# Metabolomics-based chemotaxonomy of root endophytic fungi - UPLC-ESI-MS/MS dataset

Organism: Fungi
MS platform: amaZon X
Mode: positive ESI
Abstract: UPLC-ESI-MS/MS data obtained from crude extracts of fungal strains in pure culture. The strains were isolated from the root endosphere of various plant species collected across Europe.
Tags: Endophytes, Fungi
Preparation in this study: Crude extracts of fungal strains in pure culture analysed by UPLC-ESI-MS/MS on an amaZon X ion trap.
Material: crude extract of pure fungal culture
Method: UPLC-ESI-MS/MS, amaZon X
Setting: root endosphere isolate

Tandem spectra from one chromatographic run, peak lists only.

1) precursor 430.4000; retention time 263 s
over 50%	234.079 / 410.975 / 412.292 / 413.107
15 to 50%	178.944 / 180.024 / 225.144 / 249.205 / 253.053 / 267.126 / 380.367 / 398.156 / 398.398 / 411.950

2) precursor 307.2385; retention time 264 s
over 50%	131.129 / 176.982
15 to 50%	114.132 / 157.076 / 178.045
4 to 15%	113.148 / 115.087 / 144.990 / 289.102
up to 4%	247.108

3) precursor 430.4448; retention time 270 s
over 50%	411.082 / 412.064 / 414.108 / 414.995
15 to 50%	145.005 / 159.030 / 249.084 / 287.165 / 371.021 / 388.015 / 398.119 / 399.088 / 413.203 / 415.299

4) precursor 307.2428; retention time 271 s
over 50%	177.021
15 to 50%	114.145 / 157.165 / 178.003 / 264.926 / 289.131
4 to 15%	113.083 / 180.994 / 192.959 / 229.132 / 245.899 / 270.073 / 278.147 / 288.117

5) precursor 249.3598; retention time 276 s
over 50%	159.034 / 187.019 / 189.057 / 221.066
15 to 50%	131.065 / 157.090 / 161.058 / 204.037 / 216.001 / 231.034
4 to 15%	129.048 / 143.053 / 171.041 / 199.090

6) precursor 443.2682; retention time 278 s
over 50%	412.106 / 425.151 / 427.037
15 to 50%	313.096 / 314.043 / 338.991 / 381.065 / 382.094 / 389.110 / 410.037 / 411.082 / 423.926 / 424.196 / 426.120

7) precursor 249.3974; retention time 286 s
over 50%	159.044 / 173.116 / 188.949 / 207.116 / 218.994 / 221.000 / 230.035
15 to 50%	119.147 / 121.912 / 156.834 / 161.084 / 186.982 / 231.049 / 232.177

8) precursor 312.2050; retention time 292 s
over 50%	145.027 / 177.032
15 to 50%	143.063 / 188.044 / 218.028
4 to 15%	117.094 / 162.066 / 174.999 / 176.076 / 178.008 / 192.076 / 268.004 / 295.035 / 297.056

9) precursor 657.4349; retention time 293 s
over 50%	639.112
15 to 50%	640.111
4 to 15%	486.074 / 487.076 / 504.051 / 505.083 / 621.086 / 622.132
up to 4%	639.579 / 641.121

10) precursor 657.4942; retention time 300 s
over 50%	639.132
15 to 50%	594.021 / 596.043 / 621.081 / 638.153 / 640.088
4 to 15%	460.145 / 465.997 / 486.037 / 487.122 / 503.090 / 527.902 / 595.000 / 622.109

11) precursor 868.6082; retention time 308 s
over 50%	850.428
15 to 50%	722.376 / 851.402
4 to 15%	723.390 / 850.699 / 852.455 / 866.366
up to 4%	414.294 / 704.511 / 705.335 / 849.371

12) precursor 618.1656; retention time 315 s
over 50%	481.106 / 488.084
15 to 50%	482.091 / 489.084
4 to 15%	320.070 / 364.060 / 453.170 / 490.105
up to 4%	323.018 / 324.112 / 357.096 / 454.159 / 480.697 / 483.115

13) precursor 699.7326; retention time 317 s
over 50%	457.061 / 662.021 / 679.895 / 682.050 / 682.292 / 683.184
15 to 50%	486.112 / 618.891 / 655.045 / 664.046 / 680.772 / 681.180 / 681.804 / 682.843

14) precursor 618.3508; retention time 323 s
over 50%	481.126
15 to 50%	357.117 / 482.078 / 488.110
4 to 15%	297.052 / 298.049 / 315.133 / 320.100 / 358.117 / 489.117
up to 4%	299.068 / 422.040 / 453.097 / 460.208

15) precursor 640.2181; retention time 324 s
over 50%	488.085 / 623.107
15 to 50%	461.096 / 503.099 / 621.114 / 622.140
4 to 15%	486.053 / 502.132 / 504.104 / 510.053 / 516.175 / 620.142 / 624.093 / 625.097

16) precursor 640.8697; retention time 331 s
over 50%	623.116
15 to 50%	486.094 / 488.117 / 624.074
4 to 15%	460.142 / 487.091 / 489.111 / 621.140
up to 4%	461.149 / 504.075 / 622.088

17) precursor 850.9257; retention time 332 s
over 50%	396.261 / 704.416
15 to 50%	653.385 / 705.335 / 706.395 / 719.357 / 787.099 / 804.869 / 805.506 / 813.224 / 830.996 / 831.171 / 832.187 / 848.309

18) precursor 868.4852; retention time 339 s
over 50%	722.361 / 850.460
15 to 50%	378.261 / 414.249 / 723.356 / 851.454 / 866.437
4 to 15%	379.272 / 394.285 / 396.260 / 704.336 / 705.418 / 720.406 / 724.385

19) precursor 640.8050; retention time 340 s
over 50%	623.095
15 to 50%	486.058 / 488.070 / 503.101 / 621.109 / 622.141 / 624.086
4 to 15%	351.016 / 460.076 / 461.167 / 487.061 / 502.030 / 504.066 / 510.046

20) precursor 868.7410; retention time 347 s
over 50%	850.425 / 866.426
15 to 50%	380.317 / 722.382 / 724.371 / 851.410
4 to 15%	381.320 / 396.281 / 704.350 / 706.320 / 720.384 / 721.359 / 723.361 / 852.372

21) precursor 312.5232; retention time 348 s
over 50%	197.039 / 255.952 / 283.039 / 293.025 / 295.129
15 to 50%	131.084 / 145.061 / 154.950 / 226.009 / 257.042 / 266.857 / 271.177 / 277.090 / 294.062

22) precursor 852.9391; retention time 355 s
over 50%	706.377 / 707.344
15 to 50%	398.296
4 to 15%	399.294 / 708.400
up to 4%	380.298 / 560.341

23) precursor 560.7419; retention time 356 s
over 50%	398.296
15 to 50%	380.258 / 399.279
4 to 15%	366.217 / 367.328 / 381.357 / 400.281
up to 4%	380.429 / 470.337

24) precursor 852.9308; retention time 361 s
over 50%	706.384
15 to 50%	398.284 / 707.367
4 to 15%	399.265 / 708.321
up to 4%	380.268

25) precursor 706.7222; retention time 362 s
over 50%	398.322 / 560.329
15 to 50%	561.303
4 to 15%	380.292 / 399.335 / 562.289
up to 4%	366.299 / 400.303

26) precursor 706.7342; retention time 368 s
over 50%	398.295 / 560.294
15 to 50%	561.289
4 to 15%	380.358 / 399.273 / 562.266
up to 4%	366.216 / 400.268 / 632.453

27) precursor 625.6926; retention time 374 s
over 50%	488.126
15 to 50%	489.059
4 to 15%	364.074 / 460.132 / 462.165 / 490.080
up to 4%	463.182

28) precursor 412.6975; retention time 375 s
over 50%	394.058 / 396.192
15 to 50%	146.967 / 195.002 / 230.048 / 245.951 / 267.178 / 358.170 / 393.158 / 395.299
4 to 15%	231.115 / 282.013 / 349.959 / 386.141

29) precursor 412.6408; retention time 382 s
over 50%	396.266 / 397.286
15 to 50%	206.101 / 234.198 / 267.115 / 382.175 / 393.095 / 394.036 / 394.273 / 395.108
4 to 15%	169.009 / 174.089 / 368.291 / 398.149

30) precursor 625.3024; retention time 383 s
over 50%	488.075
15 to 50%	487.103 / 489.069
4 to 15%	352.071 / 364.010 / 365.060 / 460.175 / 460.957 / 462.153 / 486.129 / 490.087 / 607.144 / 608.021
up to 4%	272.023

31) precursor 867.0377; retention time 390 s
over 50%	706.361 / 722.365 / 849.331
15 to 50%	398.275 / 413.285 / 720.377 / 721.337 / 850.360 / 864.487
4 to 15%	395.322 / 414.251 / 831.300 / 846.328 / 847.418

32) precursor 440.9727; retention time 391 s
over 50%	421.170 / 423.225
15 to 50%	353.207 / 405.203 / 422.154 / 424.190
4 to 15%	283.088 / 285.161 / 325.140 / 341.154 / 355.238 / 403.196 / 409.204 / 425.163

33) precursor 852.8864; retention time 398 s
over 50%	706.371 / 707.356
15 to 50%	398.297
4 to 15%	399.346 / 560.352 / 708.409
up to 4%	380.358 / 764.360 / 850.390

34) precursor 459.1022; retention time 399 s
over 50%	421.216 / 423.230 / 439.206 / 441.215
15 to 50%	267.164 / 283.119 / 285.164 / 320.169 / 371.179 / 372.190 / 405.199 / 422.264 / 440.234 / 442.230

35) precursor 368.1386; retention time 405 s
over 50%	200.019
15 to 50%	348.117 / 350.119
4 to 15%	188.087 / 201.014 / 214.082 / 240.035 / 242.069 / 256.081 / 280.099 / 284.120 / 338.134 / 349.169 / 351.171

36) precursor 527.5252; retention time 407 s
over 50%	355.157 / 457.211 / 509.232
15 to 50%	367.142 / 439.174 / 458.159 / 510.243
4 to 15%	271.031 / 273.111 / 337.097 / 353.147 / 356.149 / 459.204 / 511.232

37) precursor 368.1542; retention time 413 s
over 50%	350.153
15 to 50%	200.030 / 280.105 / 338.171 / 351.163
4 to 15%	188.066 / 214.070 / 268.129 / 281.097 / 339.146 / 348.146
up to 4%	201.028 / 349.191

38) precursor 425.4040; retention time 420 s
over 50%	273.090 / 407.215
15 to 50%	389.217 / 406.167 / 408.180
4 to 15%	251.217 / 267.148 / 271.148 / 309.172 / 311.135 / 364.099 / 380.177 / 392.141 / 409.189

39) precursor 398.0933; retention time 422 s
over 50%	378.161 / 380.138
15 to 50%	230.021 / 253.061 / 362.086 / 366.081 / 368.106 / 379.202 / 381.167
4 to 15%	310.048 / 352.007 / 360.149 / 382.212 / 396.170

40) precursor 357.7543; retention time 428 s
over 50%	338.132 / 340.197
4 to 15%	104.132 / 320.164 / 322.181 / 339.163
up to 4%	102.052 / 321.218 / 323.167 / 341.237

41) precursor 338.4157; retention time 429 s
over 50%	102.064 / 302.207 / 320.164
15 to 50%	189.101 / 191.164 / 199.998 / 236.194 / 301.193 / 319.130 / 322.192
4 to 15%	102.984 / 236.834 / 296.055 / 321.167

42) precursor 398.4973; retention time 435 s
over 50%	230.066
15 to 50%	380.189
4 to 15%	198.014 / 199.055 / 201.058 / 231.006 / 238.011 / 272.036 / 286.082 / 309.995 / 314.091 / 366.156 / 368.153 / 381.210

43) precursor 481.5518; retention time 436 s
over 50%	411.140 / 423.201
15 to 50%	412.150
4 to 15%	413.131 / 424.183
up to 4%	425.184

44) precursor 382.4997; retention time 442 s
over 50%	364.138
15 to 50%	346.146 / 365.152
4 to 15%	188.077 / 200.044 / 254.047 / 336.155 / 347.202 / 363.252 / 366.143
up to 4%	266.053

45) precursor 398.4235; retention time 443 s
over 50%	230.005 / 380.136
15 to 50%	231.045 / 368.180 / 379.146 / 381.125
4 to 15%	161.156 / 199.003 / 200.030 / 201.025 / 268.125 / 362.082 / 366.083 / 382.115

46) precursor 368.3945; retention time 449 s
over 50%	200.016 / 350.148
15 to 50%	200.992 / 280.084 / 338.146 / 351.187
4 to 15%	188.043 / 214.027 / 242.048 / 281.039 / 339.193
up to 4%	256.028 / 268.115 / 270.041

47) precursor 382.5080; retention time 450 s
over 50%	363.176 / 364.137
15 to 50%	365.154 / 366.153
4 to 15%	188.039 / 199.998 / 280.126 / 336.104 / 345.124 / 346.167 / 347.127 / 348.120
up to 4%	282.098 / 338.169

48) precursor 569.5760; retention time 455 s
over 50%	509.223
15 to 50%	510.216
4 to 15%	353.140 / 511.252
up to 4%	354.198

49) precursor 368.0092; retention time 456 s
over 50%	350.187
15 to 50%	280.116 / 338.156 / 348.135 / 351.156
4 to 15%	200.023 / 336.191 / 349.206
up to 4%	188.010 / 213.985 / 281.136 / 282.077 / 339.270

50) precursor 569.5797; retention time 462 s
over 50%	509.258
15 to 50%	353.158 / 510.228
4 to 15%	511.243
up to 4%	354.120

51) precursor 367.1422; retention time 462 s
over 50%	350.160
15 to 50%	280.082 / 348.164
4 to 15%	200.061 / 336.158 / 338.181 / 349.187
up to 4%	214.032

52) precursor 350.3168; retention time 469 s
over 50%	200.021 / 280.065
15 to 50%	214.045
4 to 15%	187.982 / 237.997 / 242.046 / 254.060 / 265.978 / 268.085 / 281.120
up to 4%	240.084 / 270.103 / 293.954 / 331.193

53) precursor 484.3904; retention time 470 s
over 50%	421.101 / 422.050 / 465.174 / 466.173 / 467.184
15 to 50%	290.113 / 389.218 / 423.140 / 437.052 / 438.074 / 449.187 / 452.119 / 453.167 / 468.269

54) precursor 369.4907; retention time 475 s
over 50%	200.033
15 to 50%	340.179 / 350.143 / 352.175
4 to 15%	201.047 / 214.050 / 280.071 / 338.156
up to 4%	188.075 / 242.103 / 282.038 / 339.201 / 351.130 / 353.180

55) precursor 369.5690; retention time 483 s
over 50%	200.020
15 to 50%	350.153 / 352.161
4 to 15%	187.997 / 201.042 / 214.055 / 280.077 / 338.164 / 340.168 / 351.209
up to 4%	215.995 / 228.084 / 242.089 / 281.134

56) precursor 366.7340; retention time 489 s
over 50%	200.015 / 350.151
15 to 50%	280.071 / 338.140 / 348.160
4 to 15%	187.981 / 214.046 / 266.082 / 268.048 / 282.102 / 298.071 / 336.159 / 347.264 / 349.121

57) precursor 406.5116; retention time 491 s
over 50%	362.114 / 376.130 / 387.288 / 388.075 / 389.250
15 to 50%	261.066 / 277.978 / 279.230 / 347.222 / 363.129 / 364.008 / 371.064 / 377.121 / 390.129

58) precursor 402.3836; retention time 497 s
over 50%	188.032 / 296.123 / 384.140
15 to 50%	260.176 / 266.153
4 to 15%	189.020 / 261.099 / 267.167 / 297.137 / 348.140 / 366.118 / 383.144 / 385.121
up to 4%	349.148

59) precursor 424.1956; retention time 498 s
over 50%	406.131
15 to 50%	318.130 / 407.154
4 to 15%	209.957 / 319.144
up to 4%	210.114 / 223.024 / 287.105 / 408.137

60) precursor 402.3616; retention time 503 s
over 50%	188.046 / 296.133 / 384.143
15 to 50%	260.113 / 297.141 / 366.144 / 383.169 / 385.118
4 to 15%	189.065 / 266.125 / 348.164 / 349.182 / 354.141 / 382.186

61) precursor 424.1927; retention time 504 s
over 50%	318.110 / 406.169
15 to 50%	407.171
4 to 15%	210.039 / 319.139 / 404.198 / 405.253
up to 4%	264.053 / 287.096 / 316.132 / 389.180 / 392.167 / 408.138

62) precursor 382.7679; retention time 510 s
over 50%	364.140 / 366.161
15 to 50%	188.028 / 284.080 / 298.081 / 365.133
4 to 15%	200.049 / 216.002 / 228.053 / 280.049 / 300.096 / 346.171 / 347.142 / 348.168

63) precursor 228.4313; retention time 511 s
over 50%	144.834 / 181.053 / 209.027 / 210.147
15 to 50%	134.989 / 155.084 / 167.022 / 179.053 / 208.114

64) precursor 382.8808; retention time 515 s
over 50%	366.140
15 to 50%	188.071 / 200.020 / 216.051 / 284.087 / 348.158 / 364.158
4 to 15%	179.127 / 230.063 / 244.024 / 254.086 / 268.101 / 298.108 / 365.157

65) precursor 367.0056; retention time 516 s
over 50%	200.020 / 348.155 / 350.146
15 to 50%	254.078 / 280.088 / 349.154
4 to 15%	188.030 / 201.029 / 214.083 / 228.071 / 239.057 / 240.046 / 256.111 / 338.150

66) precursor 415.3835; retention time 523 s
over 50%	119.082
15 to 50%	277.064 / 295.051 / 397.075
4 to 15%	120.148 / 127.007 / 133.072 / 246.996 / 258.987 / 279.050
up to 4%	151.022 / 248.006 / 396.163 / 398.038

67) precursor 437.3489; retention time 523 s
over 50%	303.068
15 to 50%	332.084 / 408.165
4 to 15%	243.147 / 248.021 / 305.085 / 352.959 / 390.054 / 409.053 / 415.430 / 419.139 / 420.161 / 421.273 / 426.991

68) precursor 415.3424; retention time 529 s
over 50%	119.086 / 382.140
15 to 50%	133.096 / 295.044 / 383.141 / 396.143 / 397.103
4 to 15%	120.070 / 127.042 / 246.949 / 277.045 / 279.087 / 384.120 / 398.139

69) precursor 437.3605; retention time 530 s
over 50%	298.943 / 303.068 / 407.060 / 408.013
15 to 50%	250.039 / 300.978 / 404.212 / 405.155 / 406.167 / 409.016 / 418.124 / 418.999 / 420.100 / 421.197

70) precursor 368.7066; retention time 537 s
over 50%	200.041 / 350.156
15 to 50%	280.063 / 338.175 / 351.136
4 to 15%	188.025 / 201.041 / 214.059 / 216.047 / 281.054 / 339.120
up to 4%	228.098 / 268.087 / 352.163

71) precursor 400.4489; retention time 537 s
over 50%	368.171
15 to 50%	350.140 / 369.165 / 382.107
4 to 15%	351.198 / 383.151
up to 4%	188.015 / 338.195 / 346.172 / 364.132

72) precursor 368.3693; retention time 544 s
over 50%	200.022 / 350.145
15 to 50%	280.077 / 351.150
4 to 15%	188.039 / 190.081 / 200.972 / 214.076 / 216.017 / 228.015 / 268.086 / 338.146 / 339.156 / 349.143

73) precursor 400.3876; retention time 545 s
over 50%	368.175 / 382.109
15 to 50%	230.027 / 380.162
4 to 15%	216.002 / 314.102 / 350.195 / 364.175 / 366.184 / 369.139 / 378.191 / 381.244 / 383.077 / 388.101

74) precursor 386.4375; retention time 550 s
over 50%	350.157 / 356.163
15 to 50%	190.067 / 351.180 / 357.155 / 368.150
4 to 15%	161.067 / 268.042 / 270.119 / 338.157 / 369.224
up to 4%	149.105 / 179.183 / 230.085

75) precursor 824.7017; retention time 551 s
over 50%	439.065 / 794.254
15 to 50%	440.094 / 795.237
4 to 15%	300.986 / 437.145 / 438.136 / 654.165 / 764.236 / 776.342 / 791.289 / 792.216 / 806.285 / 807.231

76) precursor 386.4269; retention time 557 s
over 50%	350.151 / 356.155
15 to 50%	190.079 / 351.158 / 357.149 / 368.179
4 to 15%	179.200 / 216.066 / 268.064 / 338.134 / 367.137 / 369.145
up to 4%	230.103 / 270.222

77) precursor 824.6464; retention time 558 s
over 50%	439.083 / 794.267 / 804.254
15 to 50%	440.090 / 764.301 / 795.258 / 805.233 / 806.263
4 to 15%	437.146 / 654.154 / 792.261 / 793.251 / 796.279 / 807.241

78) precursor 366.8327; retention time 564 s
over 50%	200.027 / 348.149
15 to 50%	228.042 / 240.094 / 349.152
4 to 15%	188.038 / 201.029 / 214.035 / 254.092 / 256.073 / 266.057 / 278.055 / 284.132 / 350.155

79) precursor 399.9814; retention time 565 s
over 50%	366.165
15 to 50%	367.141
4 to 15%	188.022 / 242.108 / 368.134 / 380.111 / 382.098
up to 4%	200.009 / 201.026 / 369.182 / 383.154

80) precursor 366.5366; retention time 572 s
over 50%	200.022 / 348.148
15 to 50%	214.008 / 216.042 / 228.064 / 296.078 / 350.176
4 to 15%	188.051 / 201.031 / 230.029 / 242.106 / 267.028 / 278.022 / 349.121

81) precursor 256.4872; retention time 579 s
over 50%	219.147 / 237.122
15 to 50%	166.836 / 231.115 / 254.833
4 to 15%	156.978

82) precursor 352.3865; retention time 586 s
over 50%	200.036
15 to 50%	280.076
4 to 15%	201.038 / 214.072 / 228.087 / 238.067 / 281.103
up to 4%	188.103 / 215.051 / 242.083 / 256.071 / 268.038 / 270.065 / 282.064

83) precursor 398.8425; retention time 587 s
over 50%	366.163 / 368.197
15 to 50%	350.156 / 367.163 / 380.193 / 381.254 / 382.148
4 to 15%	280.085 / 363.270
up to 4%	216.052 / 230.035 / 300.092 / 364.223 / 379.171

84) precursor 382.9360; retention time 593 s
over 50%	216.041 / 366.141
15 to 50%	244.003 / 364.149
4 to 15%	230.053 / 258.013 / 268.110 / 294.066 / 296.102 / 300.051 / 322.262 / 348.167 / 363.300 / 365.272

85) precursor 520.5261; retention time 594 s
over 50%	502.302
15 to 50%	184.036 / 503.210
4 to 15%	266.073 / 500.471 / 504.285
up to 4%	383.991 / 408.240 / 456.739 / 501.338 / 501.835 / 503.476 / 506.788 / 512.147

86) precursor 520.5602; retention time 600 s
over 50%	502.237
15 to 50%	184.027 / 436.200 / 448.300 / 501.241 / 503.229 / 504.204
4 to 15%	386.158 / 435.026 / 440.089 / 458.067 / 463.051 / 479.069 / 483.217

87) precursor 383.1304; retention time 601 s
over 50%	216.038 / 364.138 / 366.172
15 to 50%	244.053 / 365.153
4 to 15%	216.995 / 230.029 / 258.061 / 272.091 / 282.068 / 294.027 / 296.038 / 322.221 / 324.212

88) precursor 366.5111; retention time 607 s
over 50%	200.041 / 348.133
15 to 50%	216.021 / 228.066 / 256.113 / 349.171
4 to 15%	188.000 / 201.004 / 230.017 / 240.014 / 242.068 / 244.112 / 278.061 / 296.004

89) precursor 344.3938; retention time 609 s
over 50%	102.122 / 120.076 / 300.328
15 to 50%	240.302 / 241.197 / 266.285 / 286.839 / 298.272 / 301.303 / 321.877 / 327.114
4 to 15%	121.083 / 245.982 / 325.252

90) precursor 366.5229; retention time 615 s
over 50%	200.040 / 348.160
15 to 50%	216.037 / 244.014 / 296.063 / 305.108 / 349.124
4 to 15%	188.078 / 214.106 / 226.058 / 230.051 / 232.029 / 256.083 / 266.014

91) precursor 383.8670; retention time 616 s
over 50%	216.033 / 364.131 / 366.137
15 to 50%	230.054 / 244.037 / 258.048 / 294.069 / 365.125
4 to 15%	217.031 / 256.046 / 270.144 / 272.126 / 322.200 / 367.122
